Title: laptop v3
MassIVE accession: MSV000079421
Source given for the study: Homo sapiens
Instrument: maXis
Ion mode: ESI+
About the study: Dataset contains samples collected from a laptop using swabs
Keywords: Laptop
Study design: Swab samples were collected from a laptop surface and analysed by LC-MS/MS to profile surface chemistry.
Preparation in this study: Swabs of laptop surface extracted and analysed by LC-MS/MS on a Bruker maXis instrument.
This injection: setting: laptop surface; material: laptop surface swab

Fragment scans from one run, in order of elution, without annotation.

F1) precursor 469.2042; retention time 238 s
469.201:100 467.258:36 251.127:26 123.045:23 95.085:22 207.134:20 467.297:20 297.150:19 241.076:17 152.062:15 410.200:15 448.249:15 135.084:15 191.172:14 142.081:14 233.051:14 193.052:14 145.101:13 151.036:13 181.083:13 189.033:13 236.090:13 179.098:13 253.071:13 325.202:12 409.229:12 211.093:12 377.128:12 110.096:12 119.086:12 166.075:12 201.133:12 388.042:12 121.080:12 191.045:12 270.151:12

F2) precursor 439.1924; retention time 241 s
437.287:100 439.192:62 436.235:29 173.090:15 419.243:13 195.069:13 95.088:13 145.037:12 222.075:12 132.083:12 210.070:12 419.274:12 178.085:11 265.844:11 163.047:11 269.145:11 133.104:11 227.127:11 154.093:11 321.227:11 408.731:11 289.190:10 159.083:10 208.088:10 243.065:10 95.052:10 209.176:10 131.088:10 165.092:10 184.075:10 209.119:10 237.125:10 379.210:10 101.027:10 123.041:10 50.939:9

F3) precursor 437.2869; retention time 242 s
435.235:100 437.287:96 435.268:53 419.274:11 434.254:10 418.274:10 420.278:10 155.104:9 393.175:9 281.181:7 236.106:7 237.054:7 178.129:7 350.208:7 133.065:7 252.780:7 199.119:7 254.069:7 161.094:6 169.089:6 221.097:6 251.173:6 310.151:6 188.083:6 217.147:6 307.195:6 135.085:6 105.072:6 146.074:6 201.091:6 239.156:6 253.138:6 365.214:6 213.141:6 252.157:6 353.151:6

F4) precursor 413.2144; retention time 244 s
413.216:100 137.055:20 189.121:18 109.067:17 411.202:17 143.088:16 351.143:14 103.053:13 184.098:13 141.061:13 147.119:12 181.049:12 205.908:12 185.138:12 149.060:12 153.043:12 163.108:12 207.102:12 302.166:11 147.984:11 239.113:11 324.097:11 203.101:11 245.072:11 395.199:11 108.061:11 241.066:11 130.038:10 155.085:10 271.090:10 51.058:10 193.049:10 267.126:10 337.077:10 351.240:10 411.151:10

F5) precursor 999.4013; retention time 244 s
511.195:100 512.198:30 219.134:11 327.125:10 165.087:10 516.257:10 239.096:10 513.208:10 203.073:9 486.279:9 364.219:9 496.180:9 507.299:9 303.197:9 161.090:8 191.106:8 193.080:8 268.154:8 447.278:8 116.074:8 511.272:8 561.325:7 275.163:7 515.241:7 335.177:7 413.207:7 357.118:7 167.071:7 198.116:7 217.086:7 121.066:7 207.064:7 256.159:7 337.113:7 514.197:7 124.107:6

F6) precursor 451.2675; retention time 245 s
451.267:100 335.180:56 449.248:27 377.186:17 449.300:15 393.223:13 394.226:12 434.267:11 336.188:11 251.122:10 333.177:10 433.262:9 378.195:9 433.204:9 309.170:8 375.210:8 223.091:8 267.153:8 305.170:7 261.111:7 125.942:7 167.068:6 72.012:6 432.240:6 349.193:6 163.078:6 195.096:5 165.091:5 333.038:5 115.051:5 123.039:5 105.070:5 149.101:5 151.079:5 174.038:5 337.189:5

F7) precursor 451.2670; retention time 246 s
451.264:100 335.181:51 449.249:37 433.252:23 251.122:12 336.182:11 377.192:7 393.221:7 335.259:7 109.099:6 193.129:6 448.309:6 215.140:6 252.125:6 363.210:5 99.056:5 291.162:5 111.077:5 210.109:5 434.259:5 293.175:5 253.109:4 333.202:4 349.195:4 210.152:4 224.088:4 394.235:4 415.242:4 219.095:4 292.081:4 258.963:4 189.052:4 233.119:4 378.199:4 91.052:4 123.006:4

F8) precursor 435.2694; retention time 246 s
435.270:100 335.180:11 433.216:9 377.224:7 417.264:6 417.222:6 251.124:6 163.110:5 336.192:5 418.227:5 252.211:5 373.199:5 419.274:5 261.107:5 347.219:5 433.254:5 418.263:5 135.084:4 75.970:4 432.914:4 299.224:4 319.152:4 206.068:4 258.132:4 70.068:4 150.127:4 171.109:4 83.049:4 105.069:4 121.064:4 139.110:4 168.054:4 201.051:4 257.229:4 323.113:4 153.087:4

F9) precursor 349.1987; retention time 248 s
349.198:100 149.098:10 211.109:9 267.122:7 193.051:7 226.178:6 164.079:6 220.097:6 175.118:6 185.152:6 261.192:6 153.075:5 162.970:5 205.121:5 315.193:5 171.114:5 305.073:5 322.154:5 130.075:5 155.087:5 265.137:5 347.389:5 109.059:5 150.093:5 197.137:5 328.002:5 111.081:5 145.100:5 119.088:5 97.065:5 103.039:5 136.988:5 244.092:5 107.081:5 184.052:5 221.119:5

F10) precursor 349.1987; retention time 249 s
349.198:100 347.178:5 151.123:4 146.093:4 257.102:4 333.186:4 135.094:4 149.096:4 181.097:4 107.087:3 331.178:3 220.089:3 106.014:3 130.063:3 297.075:3 91.058:3 114.090:3 69.037:3 125.057:3 187.233:3 121.065:3 305.090:3 311.199:3 111.081:3 147.080:3 206.082:3 231.012:3 265.170:3 265.219:3 288.118:3 329.195:3 97.061:3 121.098:3 130.045:3 167.081:3 245.150:3

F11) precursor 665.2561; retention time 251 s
665.257:100 226.181:16 663.239:16 663.391:15 261.109:14 181.047:13 95.085:13 263.159:12 289.153:11 127.079:11 121.097:11 421.227:10 379.226:10 465.257:9 159.080:9 160.135:9 253.161:9 365.146:9 133.072:8 263.086:8 302.087:8 431.199:8 381.229:8 208.166:8 309.140:8 207.117:8 197.098:8 273.157:8 393.192:8 423.202:8 175.149:7 196.095:7 279.162:7 239.144:7 464.730:7 151.013:7

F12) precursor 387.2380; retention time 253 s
171.101:100 155.072:79 292.078:75 209.045:71 314.057:70 339.133:70 110.034:69 270.053:69 213.052:68 166.080:65 105.074:64 165.071:64 81.992:61 111.081:61 125.093:60 193.118:60 245.081:60 266.035:60 167.090:59 188.151:59 217.107:59 229.223:59 175.821:57 257.127:57 210.060:56 138.101:55 163.072:55 115.048:54 130.043:54 192.077:54 213.074:54 218.067:54 223.105:54 251.085:54 296.174:54 385.153:54

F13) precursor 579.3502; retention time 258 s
579.347:100 577.331:44 463.260:18 267.156:12 437.259:12 363.216:11 435.233:10 275.155:9 285.076:9 403.242:9 347.192:8 561.348:8 125.094:8 338.206:8 149.101:8 207.137:8 533.338:7 351.204:7 545.298:7 168.073:6 375.212:6 179.107:6 249.145:6 251.161:6 181.052:6 239.079:6 521.306:6 223.102:6 151.081:6 465.281:6 155.112:6 183.039:6 462.246:6 272.227:6 361.220:6 481.978:6

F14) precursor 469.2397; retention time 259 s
469.239:100 467.266:28 267.157:19 187.094:18 151.042:16 383.165:15 94.027:14 177.055:14 467.234:14 108.059:14 241.066:14 354.156:14 153.090:14 211.160:14 149.137:13 294.152:13 289.166:13 145.056:13 409.234:13 182.088:12 269.135:12 133.104:12 311.143:12 107.085:12 162.060:12 214.132:12 235.059:12 281.178:12 177.020:12 344.180:12 161.108:12 173.129:12 274.097:12 277.137:12 307.188:12 350.223:12

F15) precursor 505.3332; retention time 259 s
505.333:100 267.156:21 251.119:16 503.291:16 293.142:11 147.080:11 261.109:10 255.095:7 321.171:7 399.222:7 445.222:7 268.154:7 389.253:6 133.065:6 151.064:6 333.205:6 137.107:6 147.120:6 243.093:5 271.154:5 126.076:5 149.056:5 169.107:5 360.105:5 269.207:5 270.739:5 153.060:5 212.129:5 171.099:5 193.049:5 354.093:5 247.131:5 347.136:5 435.245:5 199.069:5 234.075:5

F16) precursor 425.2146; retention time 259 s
425.212:100 423.231:44 249.142:35 173.130:24 172.076:23 113.115:22 161.097:22 423.268:21 204.077:21 410.317:20 171.104:20 178.088:20 199.116:20 267.051:20 151.076:19 194.125:19 197.046:19 264.727:19 302.065:18 91.954:18 94.035:18 167.083:18 213.103:18 284.106:18 291.192:18 404.281:18 176.127:18 351.229:18 149.094:17 169.102:17 422.212:17 144.091:16 174.132:16 177.028:16 189.085:16 201.051:16

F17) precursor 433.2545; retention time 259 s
433.254:100 181.051:36 151.072:23 245.135:21 208.075:20 119.047:20 227.128:19 135.084:19 184.068:16 251.148:16 239.102:16 203.156:15 109.051:14 254.132:14 408.084:14 163.148:14 203.095:14 179.029:13 183.120:13 111.045:13 152.049:13 175.089:13 193.133:13 228.134:13 239.057:13 149.055:13 179.069:13 189.107:13 237.109:13 347.223:13 251.189:13 274.331:13 385.242:13 109.101:12 139.077:12 190.167:12

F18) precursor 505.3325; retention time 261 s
505.332:100 503.300:31 251.124:15 503.262:15 291.114:14 117.066:12 159.080:12 251.164:12 502.268:11 151.082:11 109.065:11 293.131:10 469.284:10 503.222:10 167.067:9 261.142:9 265.147:9 445.298:9 485.279:9 171.103:9 225.123:9 213.170:9 237.135:9 267.156:9 318.178:9 310.246:8 323.097:8 325.185:8 189.104:8 110.102:8 142.081:8 217.131:8 485.221:8 121.041:8 207.102:8 503.360:8

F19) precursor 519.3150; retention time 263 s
517.301:100 517.282:84 403.226:81 149.095:67 293.171:44 275.159:42 291.196:42 517.225:38 451.265:36 141.094:34 190.189:33 335.183:33 461.298:33 246.152:32 319.152:32 501.274:32 162.098:30 204.074:30 238.965:30 280.884:30 503.313:30 222.067:29 419.250:29 97.075:28 287.077:27 323.898:27 133.102:27 159.087:27 167.088:27 237.164:27 229.082:26 259.101:26 308.211:26 417.193:26 158.984:26 323.194:26

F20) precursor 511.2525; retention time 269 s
511.249:100 509.300:18 197.126:10 509.264:9 121.065:9 184.073:9 321.172:9 137.098:8 307.181:8 189.087:8 435.267:7 508.288:7 207.112:7 104.057:7 183.136:6 135.045:6 335.201:6 111.043:6 283.072:6 259.127:6 184.174:6 235.089:6 275.188:6 281.169:6 479.297:6 217.128:6 284.117:6 493.256:6 165.128:6 167.143:6 185.132:6 209.121:6 342.191:6 160.120:6 176.102:6 167.107:5

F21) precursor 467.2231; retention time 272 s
467.220:100 465.279:82 173.100:76 281.171:59 267.119:53 159.117:50 203.144:49 167.076:38 91.060:37 83.981:35 145.083:34 179.050:34 213.159:34 369.147:34 111.086:33 131.086:33 109.064:33 159.085:33 129.068:32 224.164:32 303.187:32 132.060:31 163.062:31 219.066:31 264.174:31 365.228:31 199.114:31 220.107:31 249.106:31 319.125:31 329.149:31 329.354:31 133.097:30 134.063:30 151.096:30 193.024:30

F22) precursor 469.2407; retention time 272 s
469.237:100 467.270:37 467.217:31 225.110:25 129.071:21 105.069:21 159.080:20 466.243:19 467.256:19 163.136:18 209.110:17 187.114:17 267.124:16 163.113:16 222.980:15 209.139:14 212.102:14 151.111:14 335.121:14 219.139:13 356.094:13 255.221:13 175.144:13 245.145:13 283.152:13 99.010:12 295.203:12 123.049:12 139.119:12 188.077:12 191.172:12 423.181:12 115.052:12 124.059:12 135.121:12 184.093:12

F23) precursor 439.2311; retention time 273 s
439.227:100 436.271:89 437.257:48 105.070:28 249.144:27 267.121:22 421.266:21 111.079:19 211.102:19 147.079:18 175.068:18 137.063:17 99.042:17 107.050:17 156.990:17 125.091:16 260.098:16 277.164:16 365.241:16 188.091:16 220.136:16 265.151:16 315.123:16 215.111:15 380.333:15 121.064:15 219.060:15 269.152:15 335.186:15 422.245:15 153.085:15 184.071:15 317.117:15 109.104:15 125.002:15 142.957:15

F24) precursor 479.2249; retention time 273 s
479.227:100 477.287:34 249.141:23 121.100:19 476.289:19 153.089:19 201.125:18 135.078:18 161.093:18 249.105:17 190.167:15 211.157:15 239.144:15 203.058:14 265.222:14 126.107:14 459.278:14 122.001:13 209.116:13 139.051:13 175.092:13 279.099:13 283.993:13 294.094:13 323.140:13 195.149:13 303.137:13 152.085:13 191.101:13 357.131:13 117.967:12 156.109:12 157.098:12 269.145:12 127.116:12 197.084:12

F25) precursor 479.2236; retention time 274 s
479.228:100 477.286:29 121.100:21 269.132:19 217.118:18 263.125:18 249.103:17 161.138:15 213.164:15 476.264:15 477.362:15 156.090:15 95.072:14 280.225:14 348.117:14 169.115:14 436.237:14 118.843:13 317.173:13 350.082:13 249.146:13 155.109:13 209.113:13 210.141:13 63.990:12 121.049:12 131.091:12 251.126:12 317.183:12 349.161:12 250.150:12 275.185:12 359.076:12 399.255:12 179.111:12 189.069:12

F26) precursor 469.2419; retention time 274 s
469.238:100 175.113:20 467.228:19 137.089:18 96.084:17 107.086:16 227.133:15 467.336:15 145.860:14 139.042:14 275.188:14 151.124:13 157.101:13 179.125:13 467.266:13 186.117:13 187.065:13 466.249:13 159.118:13 123.042:12 145.099:12 165.026:12 209.119:12 52.009:12 247.084:12 315.174:12 335.190:12 140.078:12 198.900:12 213.097:12 109.061:11 124.995:11 456.340:11 119.086:11 436.252:11 106.063:11

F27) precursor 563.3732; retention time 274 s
563.369:100 561.336:19 449.292:9 251.128:7 363.212:6 263.143:6 284.097:5 267.157:5 219.064:5 219.098:5 210.135:5 543.326:5 137.065:5 249.145:5 561.286:5 403.240:5 547.353:4 393.211:4 339.097:4 261.109:4 305.172:4 251.158:4 221.119:4 268.151:4 447.225:4 219.140:4 491.251:4 321.120:4 423.243:4 275.168:4 379.203:4 185.093:4 365.197:4 292.145:4 307.193:4 548.353:4

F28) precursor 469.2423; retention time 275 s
469.242:100 467.267:11 119.084:10 171.116:10 159.078:9 171.096:8 88.880:7 230.158:7 263.156:7 209.121:7 279.058:7 152.122:6 171.037:6 305.184:6 231.139:6 333.122:6 379.271:6 125.093:6 233.078:6 307.195:6 333.198:6 358.202:6 58.935:6 223.046:6 277.148:6 135.084:6 143.083:6 173.100:6 289.190:6 106.073:6 182.975:6 183.105:6 189.135:6 195.107:6 199.142:6 263.165:6

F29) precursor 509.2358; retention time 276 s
507.305:100 507.275:72 509.232:46 165.133:42 267.154:39 109.064:34 479.289:34 283.122:33 249.123:32 349.192:32 189.091:30 506.308:30 121.068:29 451.283:29 393.192:28 107.087:27 195.096:26 435.277:26 125.084:26 251.152:25 492.279:25 291.153:24 317.110:24 121.104:24 281.151:24 235.174:23 281.175:23 374.172:23 93.131:23 405.256:23 127.087:22 163.075:22 261.112:22 337.190:22 151.001:22 184.074:22

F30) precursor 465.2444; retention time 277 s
465.243:100 463.266:28 267.160:21 463.299:20 161.098:19 249.111:18 463.218:17 80.906:16 255.043:16 255.125:16 209.053:16 323.151:15 75.887:15 212.086:15 340.222:15 151.082:14 209.084:14 306.161:14 132.057:14 178.062:14 217.112:14 277.138:14 334.172:14 159.080:14 305.188:14 393.242:14 131.080:14 218.128:14 331.205:14 153.013:13 201.043:13 217.085:13 447.226:13 105.068:13 149.091:13 175.104:13

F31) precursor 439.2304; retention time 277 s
439.227:100 436.272:39 437.267:35 195.103:17 217.045:16 148.117:14 211.075:14 211.096:14 249.149:14 54.908:13 167.030:11 218.058:11 221.149:11 397.200:11 267.127:11 291.179:11 186.076:10 208.076:10 91.051:10 257.149:10 362.249:10 221.081:10 313.258:10 145.107:10 69.955:10 125.026:10 138.122:10 212.106:9 268.147:9 337.210:9 79.902:9 117.066:9 142.079:9 297.144:9 409.210:9 67.901:9

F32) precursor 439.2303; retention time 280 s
439.227:100 251.124:26 125.100:20 436.270:19 223.099:17 245.075:15 165.051:14 437.253:14 234.005:14 437.264:14 109.102:13 198.079:13 128.975:12 135.082:12 167.083:12 124.085:12 219.163:12 100.989:12 367.204:11 217.081:11 290.080:11 338.134:11 365.073:11 103.056:11 266.175:11 105.072:10 117.072:10 189.050:10 259.076:10 352.210:10 436.730:10 163.075:10 196.086:10 219.131:10 263.153:10 283.108:10

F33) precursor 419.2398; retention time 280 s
419.239:100 227.129:13 171.106:10 249.135:6 265.083:5 198.135:5 125.095:5 173.100:5 267.165:5 279.327:5 211.090:5 246.153:5 320.141:5 303.157:5 319.167:5 183.820:4 277.181:4 165.118:4 167.063:4 207.071:4 118.068:4 236.081:4 333.164:4 286.023:4 165.021:4 239.174:4 378.702:4 139.112:4 145.069:4 172.050:4 244.148:4 288.193:4 139.007:4 338.156:4 105.067:4 153.088:4

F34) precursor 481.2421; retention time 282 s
481.244:100 111.085:21 479.307:18 479.264:15 123.079:14 283.135:13 437.270:12 119.088:12 109.064:11 187.066:11 159.077:11 192.116:10 225.177:10 310.144:10 317.159:10 396.847:10 165.184:9 123.119:9 465.275:9 119.047:9 167.111:9 351.236:9 478.246:9 69.030:9 169.118:8 178.093:8 181.099:8 296.818:8 478.289:8 151.112:8 403.693:8 105.069:8 161.095:8 190.155:8 402.264:8 113.064:8

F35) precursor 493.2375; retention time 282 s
491.294:100 493.243:63 249.108:61 163.115:60 490.300:40 209.113:37 175.110:36 305.143:36 335.214:35 247.131:35 291.153:34 219.113:32 449.284:32 145.099:31 377.190:31 174.088:30 187.133:30 273.186:30 277.181:30 351.142:29 258.085:29 147.141:28 122.040:28 329.242:26 107.083:26 187.154:25 203.058:25 287.148:25 377.220:25 475.280:25 170.084:24 172.118:24 364.284:24 392.147:24 207.100:24 109.101:23

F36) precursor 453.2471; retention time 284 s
453.246:100 451.265:25 109.068:14 227.126:13 121.064:11 211.107:9 135.114:9 125.095:8 107.090:8 433.261:8 181.121:8 105.070:7 351.225:7 135.086:7 191.117:6 233.078:6 281.068:6 155.105:6 335.210:6 173.097:6 205.075:6 209.113:6 163.112:6 243.204:6 255.106:6 359.174:6 434.264:6 193.054:6 119.083:6 129.067:6 207.056:6 215.140:6 153.132:6 233.121:6 263.241:6 341.691:6

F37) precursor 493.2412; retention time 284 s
493.242:100 491.294:13 249.107:8 306.144:5 189.094:4 121.101:4 223.123:4 151.072:4 121.038:4 249.151:4 123.076:4 163.109:4 303.189:3 107.082:3 159.081:3 321.167:3 431.262:3 277.173:3 284.214:3 119.088:3 214.112:3 209.052:3 231.129:3 91.052:3 207.162:3 291.146:3 305.135:3 339.214:3 148.061:3 229.118:3 149.100:2 193.168:2 291.192:2 196.042:2 151.109:2 473.242:2

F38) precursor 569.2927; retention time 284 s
569.300:100 567.266:54 567.353:48 567.301:40 227.129:34 566.373:33 381.192:28 107.084:27 289.173:27 245.133:24 125.097:23 189.132:21 333.165:21 153.088:21 353.188:21 395.200:21 451.261:21 267.160:20 251.126:19 269.948:19 247.181:19 409.180:19 151.087:18 199.095:18 209.106:18 263.131:18 297.178:18 101.085:17 158.051:17 211.095:17 474.018:17 126.109:17 166.095:17 331.255:16 95.091:16 125.060:16

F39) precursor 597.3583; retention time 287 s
597.358:100 595.335:27 409.258:9 595.281:9 227.132:8 335.208:8 579.344:7 245.139:6 377.239:6 349.198:6 369.219:6 353.227:6 315.158:6 205.119:6 293.161:5 107.081:5 265.183:5 267.155:5 191.110:5 594.362:5 437.238:5 421.223:5 109.100:5 380.204:5 455.284:5 141.094:5 163.115:5 159.126:5 307.181:5 123.040:4 269.145:4 351.186:4 367.192:4 454.239:4 206.052:4 91.056:4

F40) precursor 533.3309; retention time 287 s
184.072:100 517.308:81 531.297:78 531.303:70 393.222:67 333.167:54 135.081:52 281.171:49 205.123:41 277.179:41 171.099:40 209.083:38 251.128:37 157.085:37 319.198:36 125.002:36 243.131:36 459.268:36 125.095:35 370.230:35 217.140:34 335.187:34 347.213:34 307.185:34 531.382:34 267.162:33 147.079:33 377.228:33 144.067:32 435.258:31 518.260:31 263.118:30 391.211:29 407.235:29 433.246:29 530.338:29
